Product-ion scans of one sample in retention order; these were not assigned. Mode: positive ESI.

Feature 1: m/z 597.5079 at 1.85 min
M/Z | 537.499 | 528.999 | 528.498 | 528.448 | 519.492 | 507.502 | 498.496 | 451.492 | 413.910 | 236.955 | 172.999 | 154.985 | 152.948 | 136.979
Int. | 0.15 | 0.18 | 1.00 | 0.08 | 0.26 | 0.17 | 0.11 | 0.13 | 0.09 | 0.07 | 0.09 | 0.16 | 0.09 | 0.07

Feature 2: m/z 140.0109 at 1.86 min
M/Z | 127.996 | 125.004 | 124.965 | 119.018 | 110.008 | 108.971 | 106.989 | 105.974 | 99.004 | 97.007 | 96.981 | 88.960 | 80.992 | 78.994
Int. | 0.12 | 0.15 | 0.42 | 0.09 | 0.14 | 0.10 | 0.17 | 0.10 | 0.94 | 1.00 | 0.19 | 0.14 | 0.32 | 0.44

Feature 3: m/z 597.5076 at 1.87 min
M/Z | 565.955 | 537.506 | 528.991 | 528.500 | 519.986 | 519.494 | 507.500 | 498.493 | 453.950 | 442.490 | 175.989 | 154.988 | 152.947 | 71.964
Int. | 0.10 | 0.13 | 0.22 | 1.00 | 0.06 | 0.34 | 0.05 | 0.13 | 0.09 | 0.05 | 0.06 | 0.14 | 0.14 | 0.05

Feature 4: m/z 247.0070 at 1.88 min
M/Z | 189.914 | 187.003 | 186.928 | 171.986 | 171.906 | 168.992 | 168.917 | 159.007 | 153.894 | 143.983 | 143.012 | 140.998 | 125.003 | 90.903
Int. | 0.11 | 0.94 | 0.84 | 0.12 | 0.64 | 0.33 | 0.18 | 1.00 | 0.21 | 0.43 | 0.27 | 0.21 | 0.28 | 0.22

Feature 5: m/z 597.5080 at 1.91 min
M/Z | 565.968 | 545.975 | 537.505 | 528.996 | 528.494 | 519.488 | 507.504 | 454.934 | 451.491 | 442.990 | 442.481 | 154.988 | 152.951 | 136.973
Int. | 0.08 | 0.11 | 0.20 | 0.18 | 1.00 | 0.32 | 0.17 | 0.06 | 0.08 | 0.09 | 0.11 | 0.07 | 0.09 | 0.06

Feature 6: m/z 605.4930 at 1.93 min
M/Z | 575.489 | 566.951 | 565.957 | 546.492 | 545.988 | 545.490 | 536.486 | 188.966 | 171.962 | 170.959 | 168.964 | 155.934 | 152.947 | 137.925
Int. | 0.16 | 0.06 | 0.15 | 0.15 | 0.23 | 0.78 | 0.08 | 0.16 | 0.06 | 1.00 | 0.12 | 0.14 | 0.41 | 0.13

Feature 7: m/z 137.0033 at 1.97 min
M/Z | 125.008 | 116.005 | 108.012 | 105.016 | 104.015 | 103.998 | 97.007 | 95.999 | 95.010 | 87.996 | 86.993 | 86.003 | 78.986 | 77.988
Int. | 0.06 | 0.19 | 0.07 | 0.06 | 0.36 | 0.06 | 0.14 | 0.92 | 1.00 | 0.10 | 0.71 | 0.25 | 0.06 | 0.19

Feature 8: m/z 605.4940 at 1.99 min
M/Z | 576.497 | 575.485 | 565.959 | 546.492 | 545.989 | 545.490 | 536.479 | 250.912 | 188.970 | 171.957 | 170.959 | 155.935 | 152.948 | 150.947
Int. | 0.10 | 0.19 | 0.13 | 0.22 | 0.35 | 0.84 | 0.17 | 0.10 | 0.19 | 0.14 | 1.00 | 0.36 | 0.58 | 0.09

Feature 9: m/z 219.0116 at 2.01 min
M/Z | 219.012 | 161.995 | 159.008 | 158.957 | 145.982 | 143.983 | 143.930 | 140.996 | 132.957 | 128.004 | 125.975 | 99.002 | 89.999 | 78.997
Int. | 0.14 | 0.05 | 1.00 | 0.11 | 0.11 | 0.44 | 0.09 | 0.08 | 0.04 | 0.05 | 0.12 | 0.07 | 0.07 | 0.06

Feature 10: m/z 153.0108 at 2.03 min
M/Z | 150.958 | 148.985 | 141.018 | 140.980 | 139.003 | 123.008 | 110.021 | 109.013 | 108.989 | 104.993 | 104.957 | 101.014 | 97.008 | 78.996
Int. | 0.12 | 0.09 | 0.33 | 0.29 | 0.12 | 0.33 | 0.21 | 0.28 | 0.14 | 0.24 | 0.11 | 0.15 | 1.00 | 0.35

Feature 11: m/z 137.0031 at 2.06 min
M/Z | 125.009 | 120.965 | 116.007 | 107.001 | 104.014 | 97.006 | 95.999 | 95.973 | 95.009 | 87.929 | 86.992 | 86.003 | 77.987 | 76.997
Int. | 0.04 | 0.07 | 0.17 | 0.04 | 0.38 | 0.10 | 0.62 | 0.04 | 1.00 | 0.05 | 0.71 | 0.25 | 0.11 | 0.05

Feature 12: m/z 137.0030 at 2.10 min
M/Z | 125.013 | 116.006 | 108.012 | 104.016 | 102.953 | 102.006 | 97.005 | 95.999 | 95.010 | 87.994 | 87.931 | 86.993 | 86.002 | 77.985
Int. | 0.05 | 0.12 | 0.08 | 0.60 | 0.05 | 0.06 | 0.15 | 0.96 | 1.00 | 0.14 | 0.09 | 0.79 | 0.39 | 0.15

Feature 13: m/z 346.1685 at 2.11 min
M/Z | 346.164 | 301.154 | 299.124 | 286.120 | 225.088 | 222.089 | 221.057 | 207.088 | 192.102 | 179.092 | 160.075 | 143.048 | 137.061 | 129.076
Int. | 0.40 | 0.11 | 0.35 | 0.11 | 0.12 | 0.10 | 0.14 | 0.11 | 0.18 | 0.22 | 0.11 | 0.20 | 1.00 | 0.10

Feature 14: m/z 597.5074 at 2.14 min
M/Z | 565.979 | 538.499 | 537.504 | 529.492 | 528.998 | 528.495 | 520.007 | 519.488 | 498.499 | 451.491 | 247.932 | 154.987 | 136.974 | 95.013
Int. | 0.09 | 0.07 | 0.16 | 0.19 | 0.25 | 1.00 | 0.14 | 0.24 | 0.09 | 0.21 | 0.10 | 0.10 | 0.16 | 0.14

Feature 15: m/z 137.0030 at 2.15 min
M/Z | 125.012 | 116.005 | 108.013 | 104.015 | 99.994 | 99.003 | 97.000 | 96.000 | 95.094 | 95.009 | 86.992 | 86.003 | 77.986 | 76.998
Int. | 0.08 | 0.14 | 0.08 | 0.57 | 0.04 | 0.06 | 0.13 | 0.59 | 0.04 | 0.71 | 1.00 | 0.37 | 0.27 | 0.12

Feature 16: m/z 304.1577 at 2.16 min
M/Z | 304.156 | 244.134 | 229.113 | 216.135 | 200.146 | 185.121 | 184.113 | 173.086 | 172.112 | 172.074 | 170.097 | 158.102 | 144.080 | 131.072
Int. | 1.00 | 0.73 | 0.14 | 0.16 | 0.08 | 0.11 | 0.19 | 0.11 | 0.16 | 0.07 | 0.34 | 0.18 | 0.11 | 0.06

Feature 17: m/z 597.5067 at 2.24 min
M/Z | 565.950 | 537.495 | 528.995 | 528.498 | 519.542 | 519.496 | 507.496 | 498.499 | 451.494 | 442.489 | 333.143 | 329.145 | 317.949 | 172.993
Int. | 0.11 | 0.12 | 0.19 | 1.00 | 0.05 | 0.16 | 0.06 | 0.07 | 0.12 | 0.08 | 0.07 | 0.07 | 0.07 | 0.06

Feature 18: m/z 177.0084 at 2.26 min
M/Z | 147.008 | 125.012 | 118.001 | 117.004 | 116.007 | 105.013 | 104.014 | 97.004 | 96.008 | 95.009 | 87.995 | 86.996 | 86.003 | 77.988
Int. | 0.10 | 0.12 | 0.06 | 0.11 | 0.16 | 0.14 | 0.44 | 0.06 | 0.28 | 1.00 | 0.10 | 0.17 | 0.32 | 0.08

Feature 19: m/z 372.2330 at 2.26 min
M/Z | 372.230 | 294.957 | 248.130 | 179.158 | 178.056 | 177.056 | 149.059 | 145.029 | 135.044 | 134.039 | 122.092 | 117.034 | 108.081 | 89.039
Int. | 1.00 | 0.14 | 0.11 | 0.05 | 0.04 | 0.49 | 0.06 | 0.32 | 0.04 | 0.04 | 0.03 | 0.06 | 0.07 | 0.04

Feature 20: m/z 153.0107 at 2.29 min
M/Z | 141.989 | 141.017 | 140.979 | 139.003 | 123.009 | 122.970 | 118.019 | 110.020 | 104.995 | 101.014 | 97.008 | 88.990 | 79.018 | 78.994
Int. | 0.12 | 0.43 | 0.33 | 0.16 | 0.25 | 0.28 | 0.14 | 0.47 | 0.24 | 0.38 | 1.00 | 0.14 | 0.32 | 0.52

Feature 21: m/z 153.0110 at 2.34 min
M/Z | 141.988 | 141.015 | 140.982 | 125.963 | 123.009 | 120.992 | 115.019 | 108.992 | 105.968 | 104.994 | 97.008 | 90.979 | 78.994 | 74.928
Int. | 0.10 | 0.36 | 0.41 | 0.08 | 0.39 | 0.11 | 0.10 | 0.21 | 0.09 | 0.11 | 1.00 | 0.17 | 0.27 | 0.13

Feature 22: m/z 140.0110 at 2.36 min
M/Z | 127.953 | 125.974 | 124.966 | 122.969 | 118.994 | 118.019 | 110.007 | 107.947 | 106.956 | 100.998 | 99.003 | 97.006 | 80.991 | 78.998
Int. | 0.10 | 0.15 | 0.13 | 0.17 | 0.16 | 0.10 | 0.08 | 0.07 | 0.07 | 0.09 | 1.00 | 0.42 | 0.37 | 0.26

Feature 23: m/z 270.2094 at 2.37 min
M/Z | 245.079 | 235.169 | 195.003 | 179.075 | 170.994 | 146.992 | 134.978 | 116.005 | 105.042 | 104.012 | 95.050 | 94.074 | 93.069 | 91.056
Int. | 0.26 | 0.44 | 0.27 | 0.29 | 0.25 | 0.26 | 0.30 | 0.38 | 0.61 | 0.29 | 0.25 | 0.42 | 1.00 | 0.53

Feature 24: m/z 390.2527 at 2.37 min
M/Z | 384.160 | 372.237 | 252.964 | 223.018 | 219.172 | 202.110 | 201.167 | 136.062 | 134.947 | 107.085 | 95.085 | 95.046 | 93.071 | 81.072
Int. | 0.05 | 0.12 | 0.07 | 0.05 | 0.07 | 0.05 | 0.06 | 1.00 | 0.05 | 0.09 | 0.10 | 0.05 | 0.12 | 0.08

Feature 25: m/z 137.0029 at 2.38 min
M/Z | 116.005 | 108.012 | 105.004 | 104.016 | 99.007 | 97.004 | 95.999 | 95.009 | 87.997 | 87.928 | 86.991 | 86.001 | 77.988 | 71.004
Int. | 0.13 | 0.03 | 0.05 | 0.25 | 0.05 | 0.16 | 1.00 | 0.94 | 0.12 | 0.05 | 0.63 | 0.27 | 0.58 | 0.03

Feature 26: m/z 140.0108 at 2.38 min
M/Z | 137.949 | 129.966 | 124.966 | 122.972 | 120.032 | 117.012 | 106.991 | 106.955 | 99.002 | 97.009 | 88.989 | 87.024 | 78.995 | 76.958
Int. | 0.14 | 0.12 | 0.68 | 0.15 | 0.20 | 0.13 | 0.13 | 0.17 | 0.48 | 1.00 | 0.14 | 0.14 | 0.33 | 0.20

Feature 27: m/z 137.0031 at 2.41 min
M/Z | 125.011 | 116.006 | 109.988 | 108.011 | 104.015 | 99.005 | 97.000 | 95.999 | 95.009 | 87.997 | 86.992 | 86.003 | 77.987 | 76.998
Int. | 0.06 | 0.26 | 0.06 | 0.18 | 0.53 | 0.05 | 0.05 | 0.69 | 0.90 | 0.10 | 1.00 | 0.25 | 0.13 | 0.05

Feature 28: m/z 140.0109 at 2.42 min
M/Z | 125.971 | 124.966 | 119.015 | 117.018 | 113.021 | 112.928 | 101.994 | 99.003 | 97.007 | 88.992 | 80.991 | 79.017 | 78.993 | 76.965
Int. | 0.13 | 0.67 | 0.19 | 0.16 | 0.21 | 0.16 | 0.18 | 0.83 | 1.00 | 0.44 | 0.84 | 0.17 | 0.44 | 0.16

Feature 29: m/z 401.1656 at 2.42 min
M/Z | 345.018 | 311.089 | 272.149 | 258.193 | 227.113 | 177.055 | 172.090 | 170.961 | 170.078 | 167.072 | 161.141 | 159.006 | 139.159 | 79.020
Int. | 0.16 | 0.12 | 0.11 | 0.12 | 0.22 | 0.18 | 0.12 | 0.16 | 0.12 | 0.68 | 0.12 | 0.19 | 0.11 | 1.00

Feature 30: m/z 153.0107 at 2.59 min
M/Z | 141.985 | 141.017 | 140.981 | 123.013 | 110.018 | 109.012 | 104.997 | 101.015 | 100.007 | 97.008 | 90.981 | 88.994 | 79.020 | 78.994
Int. | 0.16 | 0.52 | 0.55 | 0.19 | 0.35 | 0.27 | 0.16 | 0.64 | 0.10 | 1.00 | 0.14 | 0.10 | 0.12 | 0.27

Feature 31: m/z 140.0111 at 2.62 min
M/Z | 126.998 | 125.984 | 124.966 | 122.993 | 110.006 | 109.943 | 99.003 | 97.008 | 94.977 | 88.992 | 88.956 | 87.954 | 80.993 | 78.996
Int. | 0.08 | 0.13 | 0.24 | 0.15 | 0.16 | 0.11 | 0.75 | 1.00 | 0.10 | 0.17 | 0.13 | 0.08 | 0.21 | 0.24

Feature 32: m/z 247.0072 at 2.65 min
M/Z | 189.915 | 187.003 | 186.928 | 171.906 | 168.992 | 168.917 | 159.009 | 153.895 | 143.984 | 143.012 | 140.997 | 127.989 | 125.002 | 90.903
Int. | 0.26 | 0.85 | 0.84 | 0.46 | 0.34 | 0.53 | 1.00 | 0.36 | 0.56 | 0.41 | 0.25 | 0.09 | 0.21 | 0.22

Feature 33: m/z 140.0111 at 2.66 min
M/Z | 137.947 | 132.000 | 125.976 | 124.966 | 123.967 | 119.035 | 119.010 | 110.009 | 99.003 | 97.008 | 93.967 | 80.991 | 78.996 | 73.002
Int. | 0.09 | 0.09 | 0.15 | 0.15 | 0.09 | 0.16 | 0.09 | 0.28 | 1.00 | 0.66 | 0.09 | 0.31 | 0.36 | 0.12

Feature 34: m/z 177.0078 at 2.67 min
M/Z | 147.007 | 126.010 | 125.011 | 117.998 | 117.003 | 116.006 | 108.996 | 105.014 | 104.015 | 97.005 | 96.005 | 95.009 | 86.003 | 76.998
Int. | 0.08 | 0.09 | 0.09 | 0.12 | 0.13 | 0.23 | 0.10 | 0.10 | 0.33 | 0.07 | 0.28 | 1.00 | 0.25 | 0.07

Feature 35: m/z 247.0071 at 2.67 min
M/Z | 189.916 | 187.004 | 186.929 | 171.905 | 168.991 | 168.919 | 159.008 | 153.894 | 143.983 | 143.013 | 140.997 | 125.003 | 108.915 | 90.903
Int. | 0.18 | 0.77 | 0.77 | 0.56 | 0.46 | 0.32 | 1.00 | 0.21 | 0.33 | 0.48 | 0.29 | 0.38 | 0.18 | 0.16

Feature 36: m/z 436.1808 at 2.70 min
M/Z | 397.671 | 397.171 | 397.097 | 367.664 | 367.160 | 358.156 | 237.028 | 217.040 | 203.022 | 190.050 | 175.149 | 159.118 | 119.086 | 98.975
Int. | 0.12 | 0.46 | 0.08 | 0.38 | 1.00 | 0.09 | 0.23 | 0.07 | 0.10 | 0.12 | 0.14 | 0.07 | 0.08 | 0.08

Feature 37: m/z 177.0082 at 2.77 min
M/Z | 147.008 | 126.010 | 125.011 | 117.999 | 117.006 | 116.006 | 108.995 | 105.013 | 104.014 | 97.005 | 96.008 | 95.009 | 86.995 | 86.003
Int. | 0.14 | 0.07 | 0.11 | 0.08 | 0.20 | 0.14 | 0.09 | 0.17 | 0.60 | 0.12 | 0.37 | 1.00 | 0.14 | 0.42

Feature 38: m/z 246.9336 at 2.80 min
M/Z | 189.916 | 187.002 | 186.928 | 171.905 | 168.991 | 168.918 | 159.009 | 153.896 | 143.986 | 143.014 | 140.995 | 125.002 | 97.008 | 90.902
Int. | 0.23 | 0.57 | 0.66 | 0.69 | 0.30 | 0.28 | 1.00 | 0.44 | 0.36 | 0.57 | 0.19 | 0.29 | 0.10 | 0.15

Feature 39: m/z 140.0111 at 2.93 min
M/Z | 125.003 | 124.967 | 117.017 | 106.956 | 104.994 | 104.962 | 99.002 | 97.008 | 96.051 | 92.002 | 89.986 | 80.993 | 78.995 | 78.962
Int. | 0.14 | 0.26 | 0.12 | 0.12 | 0.14 | 0.11 | 0.53 | 1.00 | 0.21 | 0.20 | 0.16 | 0.54 | 0.17 | 0.18

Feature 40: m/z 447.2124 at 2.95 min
M/Z | 389.208 | 388.210 | 387.205 | 369.194 | 352.187 | 351.185 | 333.169 | 287.123 | 269.106 | 259.125 | 247.085 | 231.089 | 229.072 | 79.021
Int. | 0.05 | 0.13 | 1.00 | 0.44 | 0.14 | 0.24 | 0.08 | 0.20 | 0.19 | 0.08 | 0.13 | 0.05 | 0.06 | 0.05

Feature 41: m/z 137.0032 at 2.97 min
M/Z | 125.011 | 116.005 | 108.011 | 104.015 | 102.954 | 99.005 | 97.003 | 95.999 | 95.009 | 87.996 | 86.992 | 86.001 | 78.992 | 77.987
Int. | 0.06 | 0.17 | 0.08 | 0.47 | 0.05 | 0.05 | 0.09 | 0.78 | 0.88 | 0.10 | 1.00 | 0.32 | 0.06 | 0.34

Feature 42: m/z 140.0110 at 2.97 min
M/Z | 140.010 | 126.976 | 125.972 | 124.966 | 122.989 | 119.015 | 117.013 | 101.992 | 99.004 | 97.007 | 96.993 | 95.010 | 88.992 | 80.992
Int. | 0.39 | 0.37 | 0.43 | 0.38 | 0.36 | 0.48 | 0.44 | 0.30 | 1.00 | 0.48 | 0.32 | 0.30 | 0.81 | 0.44

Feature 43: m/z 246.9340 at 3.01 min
M/Z | 189.914 | 187.003 | 186.930 | 171.905 | 168.992 | 168.916 | 159.008 | 153.894 | 143.983 | 143.013 | 140.999 | 126.922 | 125.001 | 90.904
Int. | 0.23 | 0.55 | 1.00 | 0.60 | 0.20 | 0.24 | 0.79 | 0.28 | 0.22 | 0.45 | 0.20 | 0.09 | 0.22 | 0.15

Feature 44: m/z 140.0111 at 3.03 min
M/Z | 124.966 | 124.890 | 122.953 | 117.016 | 111.025 | 106.990 | 105.976 | 99.005 | 97.008 | 95.010 | 91.987 | 88.991 | 80.991 | 78.995
Int. | 0.21 | 0.11 | 0.19 | 0.11 | 0.08 | 0.08 | 0.11 | 1.00 | 0.84 | 0.15 | 0.13 | 0.26 | 0.42 | 0.13

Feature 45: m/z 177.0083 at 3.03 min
M/Z | 126.008 | 125.011 | 117.999 | 117.003 | 116.006 | 106.011 | 105.013 | 104.015 | 96.007 | 95.009 | 87.997 | 86.993 | 86.003 | 76.998
Int. | 0.11 | 0.14 | 0.08 | 0.11 | 0.22 | 0.06 | 0.14 | 0.42 | 0.32 | 1.00 | 0.06 | 0.14 | 0.23 | 0.09

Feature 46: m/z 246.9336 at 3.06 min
M/Z | 189.911 | 187.003 | 186.929 | 171.904 | 168.993 | 168.917 | 159.007 | 153.894 | 143.984 | 143.011 | 140.996 | 125.974 | 125.002 | 90.905
Int. | 0.12 | 0.49 | 0.83 | 0.54 | 0.35 | 0.18 | 1.00 | 0.37 | 0.24 | 0.63 | 0.19 | 0.11 | 0.20 | 0.15

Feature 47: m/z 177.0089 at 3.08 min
M/Z | 147.006 | 146.010 | 125.012 | 118.002 | 117.004 | 116.006 | 105.013 | 104.014 | 97.003 | 96.006 | 95.009 | 87.998 | 86.997 | 86.002
Int. | 0.09 | 0.07 | 0.12 | 0.11 | 0.11 | 0.32 | 0.15 | 0.48 | 0.11 | 0.25 | 1.00 | 0.09 | 0.09 | 0.40

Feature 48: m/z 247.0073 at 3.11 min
M/Z | 189.916 | 187.004 | 186.929 | 171.904 | 168.992 | 168.919 | 159.007 | 153.894 | 143.984 | 143.013 | 140.998 | 125.000 | 108.915 | 90.904
Int. | 0.16 | 0.66 | 0.67 | 0.45 | 0.34 | 0.25 | 1.00 | 0.25 | 0.37 | 0.38 | 0.14 | 0.20 | 0.11 | 0.16

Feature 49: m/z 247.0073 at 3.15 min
M/Z | 204.939 | 189.914 | 187.004 | 186.928 | 171.906 | 168.992 | 168.919 | 159.008 | 153.894 | 143.984 | 143.013 | 140.998 | 125.002 | 90.904
Int. | 0.08 | 0.16 | 0.79 | 0.72 | 0.42 | 0.12 | 0.29 | 1.00 | 0.21 | 0.47 | 0.54 | 0.19 | 0.14 | 0.19

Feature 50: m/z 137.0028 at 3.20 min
M/Z | 118.947 | 116.005 | 104.014 | 102.954 | 97.003 | 95.999 | 95.009 | 88.000 | 87.929 | 86.992 | 86.003 | 78.990 | 78.010 | 77.987
Int. | 0.05 | 0.08 | 0.39 | 0.06 | 0.05 | 0.88 | 1.00 | 0.06 | 0.05 | 0.68 | 0.25 | 0.06 | 0.04 | 0.36

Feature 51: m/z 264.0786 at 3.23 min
M/Z | 221.020 | 179.024 | 173.096 | 161.014 | 158.954 | 144.063 | 144.018 | 143.003 | 136.050 | 131.081 | 124.993 | 118.075 | 105.044 | 79.019
Int. | 0.49 | 1.00 | 0.54 | 0.55 | 0.55 | 0.26 | 0.25 | 0.91 | 0.28 | 0.31 | 0.49 | 0.29 | 0.32 | 0.35

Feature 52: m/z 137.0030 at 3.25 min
M/Z | 116.137 | 116.009 | 115.029 | 108.009 | 104.015 | 97.995 | 96.987 | 96.000 | 95.009 | 86.993 | 86.966 | 86.002 | 77.988 | 76.996
Int. | 0.05 | 0.12 | 0.06 | 0.05 | 0.35 | 0.04 | 0.04 | 0.67 | 1.00 | 0.55 | 0.05 | 0.36 | 0.08 | 0.09

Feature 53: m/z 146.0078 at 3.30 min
M/Z | 134.926 | 126.980 | 116.914 | 108.958 | 106.922 | 104.013 | 96.996 | 96.006 | 95.985 | 95.009 | 90.948 | 86.993 | 72.936 | 70.958
Int. | 0.44 | 0.11 | 0.14 | 0.12 | 0.16 | 0.32 | 0.10 | 0.19 | 0.11 | 0.86 | 0.28 | 1.00 | 0.20 | 0.10

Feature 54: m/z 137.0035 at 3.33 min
M/Z | 118.946 | 116.005 | 107.002 | 104.016 | 95.999 | 95.008 | 88.000 | 87.990 | 87.933 | 86.993 | 86.002 | 85.902 | 78.995 | 77.987
Int. | 0.07 | 0.05 | 0.08 | 0.39 | 0.70 | 1.00 | 0.07 | 0.07 | 0.04 | 0.82 | 0.14 | 0.04 | 0.03 | 0.25

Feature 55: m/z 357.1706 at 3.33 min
M/Z | 357.166 | 323.046 | 269.119 | 231.071 | 220.139 | 185.003 | 176.116 | 157.009 | 154.031 | 153.068 | 120.997 | 118.045 | 81.067 | 79.019
Int. | 1.00 | 0.09 | 0.17 | 0.09 | 0.11 | 0.13 | 0.14 | 0.09 | 0.11 | 0.09 | 0.11 | 0.11 | 0.09 | 0.20

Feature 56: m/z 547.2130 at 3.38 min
M/Z | 319.088 | 303.193 | 301.075 | 291.091 | 273.098 | 264.091 | 257.087 | 246.122 | 245.118 | 227.110 | 199.114 | 181.103 | 171.117 | 142.079
Int. | 0.46 | 0.16 | 0.30 | 0.22 | 0.35 | 0.19 | 0.18 | 0.17 | 1.00 | 0.23 | 0.57 | 0.16 | 0.16 | 0.17

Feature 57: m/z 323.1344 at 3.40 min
M/Z | 245.119 | 199.115 | 185.094 | 181.102 | 171.118 | 166.077 | 165.069 | 155.085 | 129.070 | 128.060 | 105.046 | 91.054 | 88.951 | 79.021
Int. | 0.69 | 0.18 | 0.06 | 0.08 | 0.08 | 0.12 | 0.11 | 0.07 | 0.08 | 0.07 | 0.08 | 0.07 | 0.07 | 1.00

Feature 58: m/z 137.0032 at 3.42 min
M/Z | 116.005 | 105.010 | 104.015 | 99.005 | 97.002 | 95.999 | 95.113 | 95.009 | 87.995 | 86.992 | 86.965 | 86.003 | 77.987 | 76.995
Int. | 0.18 | 0.04 | 0.32 | 0.08 | 0.04 | 0.60 | 0.04 | 1.00 | 0.09 | 0.82 | 0.04 | 0.24 | 0.12 | 0.10

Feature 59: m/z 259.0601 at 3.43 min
M/Z | 245.098 | 199.116 | 199.054 | 185.096 | 169.061 | 153.069 | 152.991 | 143.083 | 141.035 | 134.976 | 125.012 | 101.950 | 95.009 | 86.002
Int. | 0.21 | 0.19 | 0.31 | 0.21 | 0.19 | 0.20 | 0.29 | 0.24 | 0.20 | 0.31 | 0.27 | 0.33 | 1.00 | 0.44

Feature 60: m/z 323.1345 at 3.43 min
M/Z | 245.120 | 244.971 | 244.938 | 199.115 | 189.914 | 186.930 | 184.967 | 153.896 | 145.102 | 143.087 | 141.070 | 130.079 | 105.046 | 79.019
Int. | 0.50 | 0.19 | 0.19 | 0.55 | 0.13 | 0.26 | 0.20 | 0.17 | 0.19 | 0.24 | 0.13 | 0.17 | 0.16 | 1.00

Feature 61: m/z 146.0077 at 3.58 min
M/Z | 134.918 | 128.048 | 124.987 | 116.908 | 116.007 | 108.959 | 107.956 | 104.015 | 95.999 | 95.010 | 87.913 | 86.992 | 86.003 | 72.937
Int. | 0.18 | 0.16 | 0.18 | 0.28 | 0.31 | 0.22 | 0.15 | 0.63 | 0.48 | 0.76 | 0.14 | 1.00 | 0.27 | 0.42

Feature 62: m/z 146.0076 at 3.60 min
M/Z | 136.908 | 134.923 | 124.991 | 117.912 | 116.911 | 113.017 | 107.953 | 95.998 | 95.009 | 89.942 | 86.994 | 77.986 | 77.000 | 73.980
Int. | 0.10 | 0.11 | 0.12 | 0.15 | 0.10 | 0.12 | 0.11 | 0.10 | 1.00 | 0.11 | 0.28 | 0.35 | 0.13 | 0.18

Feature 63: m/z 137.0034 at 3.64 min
M/Z | 116.006 | 104.990 | 104.015 | 102.951 | 99.002 | 95.999 | 95.009 | 86.993 | 86.968 | 86.001 | 78.994 | 77.986 | 76.997 | 71.008
Int. | 0.08 | 0.03 | 0.48 | 0.03 | 0.05 | 0.55 | 1.00 | 0.65 | 0.03 | 0.33 | 0.04 | 0.20 | 0.06 | 0.03

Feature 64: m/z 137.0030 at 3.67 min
M/Z | 125.010 | 116.997 | 107.993 | 104.014 | 99.006 | 97.005 | 95.998 | 95.009 | 87.996 | 86.992 | 86.002 | 78.017 | 77.988 | 74.975
Int. | 0.07 | 0.05 | 0.05 | 0.53 | 0.08 | 0.22 | 0.79 | 0.90 | 0.06 | 1.00 | 0.33 | 0.03 | 0.27 | 0.03

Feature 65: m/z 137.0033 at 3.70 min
M/Z | 125.009 | 118.946 | 116.008 | 110.014 | 104.013 | 97.006 | 95.999 | 95.010 | 87.998 | 86.992 | 86.002 | 79.019 | 77.988 | 76.998
Int. | 0.06 | 0.03 | 0.08 | 0.03 | 0.45 | 0.04 | 0.54 | 1.00 | 0.05 | 0.84 | 0.17 | 0.04 | 0.32 | 0.07

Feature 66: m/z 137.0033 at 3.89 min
M/Z | 110.007 | 104.014 | 102.973 | 99.995 | 99.006 | 97.002 | 96.056 | 95.999 | 95.008 | 87.994 | 86.993 | 86.003 | 78.012 | 77.987
Int. | 0.04 | 0.41 | 0.04 | 0.05 | 0.05 | 0.04 | 0.04 | 0.92 | 1.00 | 0.07 | 0.91 | 0.17 | 0.07 | 0.36

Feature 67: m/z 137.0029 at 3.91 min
M/Z | 116.005 | 108.014 | 104.015 | 102.000 | 96.027 | 95.999 | 95.009 | 87.993 | 87.932 | 86.993 | 86.000 | 79.021 | 77.987 | 74.967
Int. | 0.04 | 0.05 | 0.42 | 0.06 | 0.06 | 0.70 | 1.00 | 0.08 | 0.04 | 0.61 | 0.26 | 0.04 | 0.40 | 0.04

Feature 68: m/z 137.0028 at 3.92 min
M/Z | 116.006 | 107.005 | 104.013 | 98.999 | 97.004 | 96.000 | 95.009 | 86.991 | 86.003 | 78.979 | 77.984 | 77.086 | 76.998 | 72.991
Int. | 0.11 | 0.08 | 0.48 | 0.04 | 0.12 | 0.66 | 1.00 | 0.90 | 0.31 | 0.05 | 0.13 | 0.04 | 0.13 | 0.04

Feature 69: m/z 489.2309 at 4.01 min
M/Z | 489.228 | 444.231 | 443.221 | 425.210 | 397.217 | 375.159 | 244.111 | 243.103 | 213.128 | 199.112 | 198.106 | 197.098 | 169.101 | 109.066
Int. | 0.58 | 0.19 | 1.00 | 0.20 | 0.17 | 0.13 | 0.11 | 0.28 | 0.26 | 0.26 | 0.17 | 0.17 | 0.11 | 0.15

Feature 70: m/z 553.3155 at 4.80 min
M/Z | 476.303 | 475.299 | 420.236 | 419.234 | 364.176 | 363.171 | 325.120 | 308.114 | 307.111 | 252.053 | 251.046 | 225.042 | 91.055 | 79.019
Int. | 0.05 | 0.33 | 0.12 | 0.64 | 0.14 | 0.79 | 0.05 | 0.15 | 0.32 | 0.08 | 1.00 | 0.06 | 0.04 | 0.04

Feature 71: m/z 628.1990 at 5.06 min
M/Z | 372.102 | 371.101 | 359.029 | 356.071 | 355.070 | 300.063 | 299.062 | 285.009 | 283.032 | 226.044 | 225.044 | 223.065 | 91.058 | 73.045
Int. | 0.18 | 0.40 | 0.22 | 0.26 | 0.79 | 0.15 | 0.99 | 0.53 | 0.20 | 0.17 | 1.00 | 0.43 | 0.31 | 0.16

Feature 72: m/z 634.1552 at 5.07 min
M/Z | 634.154 | 590.453 | 549.054 | 439.336 | 433.329 | 302.072 | 301.085 | 287.009 | 209.033 | 167.082 | 123.081 | 111.067 | 97.103 | 73.048
Int. | 1.00 | 0.02 | 0.02 | 0.03 | 0.02 | 0.02 | 0.03 | 0.02 | 0.02 | 0.02 | 0.03 | 0.02 | 0.02 | 0.02

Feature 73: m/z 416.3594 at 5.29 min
M/Z | 339.348 | 338.342 | 322.319 | 321.319 | 303.306 | 240.233 | 153.131 | 149.133 | 135.117 | 111.079 | 100.078 | 83.084 | 81.070 | 79.020
Int. | 0.15 | 0.68 | 0.07 | 0.18 | 0.12 | 0.04 | 0.06 | 0.04 | 0.05 | 0.06 | 0.06 | 0.04 | 0.04 | 1.00

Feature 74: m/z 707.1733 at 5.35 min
M/Z | 707.172 | 696.312 | 374.095 | 371.162 | 361.034 | 359.072 | 357.073 | 356.077 | 287.009 | 285.011 | 228.042 | 227.041 | 167.053 | 91.057
Int. | 1.00 | 0.01 | 0.01 | 0.01 | 0.01 | 0.01 | 0.01 | 0.01 | 0.01 | 0.01 | 0.01 | 0.01 | 0.01 | 0.01

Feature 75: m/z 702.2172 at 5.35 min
M/Z | 445.120 | 429.090 | 371.102 | 359.027 | 356.072 | 355.071 | 300.064 | 299.063 | 297.084 | 285.010 | 225.043 | 223.065 | 91.057 | 73.045
Int. | 0.27 | 0.38 | 0.53 | 0.38 | 0.35 | 0.96 | 0.25 | 1.00 | 0.18 | 0.54 | 0.88 | 0.43 | 0.24 | 0.21

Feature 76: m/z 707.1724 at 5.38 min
M/Z | 707.174 | 433.099 | 373.111 | 371.158 | 358.067 | 357.059 | 346.993 | 302.806 | 301.059 | 284.815 | 266.274 | 228.043 | 184.894 | 164.092
Int. | 1.00 | 0.02 | 0.02 | 0.04 | 0.03 | 0.04 | 0.02 | 0.02 | 0.03 | 0.03 | 0.03 | 0.02 | 0.03 | 0.03

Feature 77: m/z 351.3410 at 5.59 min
M/Z | 351.336 | 307.077 | 296.325 | 277.296 | 247.133 | 242.097 | 202.991 | 200.979 | 127.089 | 109.095 | 99.054 | 85.100 | 79.053 | 72.040
Int. | 1.00 | 0.03 | 0.06 | 0.04 | 0.05 | 0.03 | 0.04 | 0.03 | 0.08 | 0.05 | 0.18 | 0.07 | 0.06 | 0.12

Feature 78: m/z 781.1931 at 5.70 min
M/Z | 781.190 | 431.097 | 362.037 | 360.069 | 359.065 | 356.074 | 300.065 | 287.016 | 227.043 | 225.047 | 224.064 | 223.060 | 149.051 | 140.955
Int. | 1.00 | 0.02 | 0.01 | 0.02 | 0.01 | 0.01 | 0.02 | 0.02 | 0.01 | 0.04 | 0.01 | 0.01 | 0.01 | 0.01

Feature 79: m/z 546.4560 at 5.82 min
M/Z | 546.453 | 502.459 | 299.315 | 298.312 | 283.319 | 282.315 | 159.117 | 131.085 | 119.091
Int. | 1.00 | 0.04 | 0.03 | 0.09 | 0.10 | 0.99 | 0.03 | 0.04 | 0.02

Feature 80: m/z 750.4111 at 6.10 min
M/Z | 712.386 | 711.384 | 710.387 | 709.385 | 695.355 | 694.357 | 693.348 | 653.314 | 489.191 | 487.178 | 471.148 | 387.207 | 333.064
Int. | 0.02 | 0.29 | 0.35 | 1.00 | 0.04 | 0.03 | 0.11 | 0.02 | 0.02 | 0.02 | 0.02 | 0.03 | 0.03

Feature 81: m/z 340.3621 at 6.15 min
M/Z | 340.358 | 322.347 | 322.005 | 298.281 | 295.330 | 270.890 | 266.285 | 179.034 | 173.959 | 168.175 | 144.132 | 98.100 | 97.091 | 85.098
Int. | 1.00 | 0.11 | 0.02 | 0.02 | 0.02 | 0.02 | 0.02 | 0.02 | 0.02 | 0.03 | 0.03 | 0.02 | 0.02 | 0.02

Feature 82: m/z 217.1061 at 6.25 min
M/Z | 217.107 | 173.060 | 171.946 | 158.963 | 141.923 | 133.080 | 132.056 | 122.905 | 91.054 | 80.946
Int. | 1.00 | 0.08 | 0.04 | 0.04 | 0.07 | 0.10 | 0.09 | 0.05 | 0.10 | 0.06

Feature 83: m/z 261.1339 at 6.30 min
M/Z | 261.133 | 194.011 | 189.092 | 189.007 | 170.996 | 169.157 | 156.961 | 152.983 | 126.933 | 123.929 | 115.962 | 105.070 | 93.052 | 76.955
Int. | 1.00 | 0.09 | 0.04 | 0.05 | 0.17 | 0.04 | 0.07 | 0.05 | 0.05 | 0.04 | 0.04 | 0.08 | 0.05 | 0.03

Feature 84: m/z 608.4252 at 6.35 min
M/Z | 608.427 | 603.750 | 566.882 | 427.082 | 339.127 | 316.959 | 310.309 | 226.961 | 220.026 | 200.953 | 198.078 | 164.000 | 155.076 | 95.086
Int. | 1.00 | 0.03 | 0.03 | 0.04 | 0.03 | 0.03 | 0.03 | 0.05 | 0.03 | 0.05 | 0.03 | 0.03 | 0.04 | 0.03

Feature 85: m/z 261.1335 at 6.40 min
M/Z | 261.132 | 228.900 | 195.945 | 194.010 | 189.003 | 173.109 | 170.997 | 154.946 | 133.976 | 130.956 | 124.934 | 122.921 | 122.070 | 105.039
Int. | 1.00 | 0.08 | 0.04 | 0.11 | 0.06 | 0.05 | 0.12 | 0.05 | 0.05 | 0.04 | 0.04 | 0.04 | 0.06 | 0.05

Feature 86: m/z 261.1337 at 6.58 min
M/Z | 261.131 | 239.882 | 220.872 | 192.154 | 181.993 | 174.104 | 170.998 | 155.949 | 152.989 | 145.065 | 138.066 | 135.967 | 123.045 | 115.949
Int. | 1.00 | 0.05 | 0.05 | 0.05 | 0.04 | 0.05 | 0.21 | 0.06 | 0.07 | 0.06 | 0.04 | 0.07 | 0.04 | 0.06

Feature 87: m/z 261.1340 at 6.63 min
M/Z | 261.131 | 246.908 | 210.884 | 200.956 | 190.983 | 175.995 | 174.949 | 170.999 | 160.107 | 156.963 | 153.969 | 152.986 | 112.956 | 102.936
Int. | 1.00 | 0.07 | 0.07 | 0.06 | 0.05 | 0.06 | 0.05 | 0.11 | 0.04 | 0.06 | 0.07 | 0.06 | 0.06 | 0.04

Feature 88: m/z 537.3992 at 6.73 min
M/Z | 537.397 | 403.068 | 369.212 | 355.842 | 337.800 | 301.141 | 299.147 | 283.262 | 282.280 | 281.289 | 259.126 | 218.926 | 163.001 | 123.935
Int. | 1.00 | 0.02 | 0.02 | 0.02 | 0.03 | 0.02 | 0.02 | 0.02 | 0.14 | 0.05 | 0.02 | 0.03 | 0.02 | 0.02

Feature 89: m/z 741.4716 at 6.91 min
M/Z | 685.445 | 665.462 | 664.459 | 663.460 | 608.395 | 607.396 | 552.334 | 551.330 | 496.273 | 495.266 | 440.206 | 439.206 | 383.140 | 327.077
Int. | 0.09 | 0.07 | 0.31 | 1.00 | 0.21 | 0.62 | 0.22 | 0.46 | 0.30 | 0.88 | 0.15 | 0.74 | 0.36 | 0.13

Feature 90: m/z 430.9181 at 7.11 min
M/Z | 343.147 | 338.052 | 227.948 | 226.951 | 201.038 | 186.999 | 183.088 | 158.964 | 156.986 | 153.963 | 137.092 | 105.076 | 90.976 | 80.949
Int. | 0.05 | 0.07 | 0.08 | 1.00 | 0.08 | 0.09 | 0.10 | 0.67 | 0.07 | 0.09 | 0.06 | 0.07 | 0.60 | 0.07

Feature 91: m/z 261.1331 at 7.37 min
M/Z | 261.131 | 228.059 | 220.870 | 210.888 | 189.006 | 170.993 | 170.962 | 164.104 | 156.963 | 146.099 | 144.976 | 119.089 | 117.978 | 91.052
Int. | 1.00 | 0.04 | 0.04 | 0.04 | 0.08 | 0.11 | 0.05 | 0.07 | 0.05 | 0.03 | 0.04 | 0.03 | 0.06 | 0.10

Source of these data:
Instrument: Maxis II HD Bruker q-TOF
This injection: run type: standard
Title: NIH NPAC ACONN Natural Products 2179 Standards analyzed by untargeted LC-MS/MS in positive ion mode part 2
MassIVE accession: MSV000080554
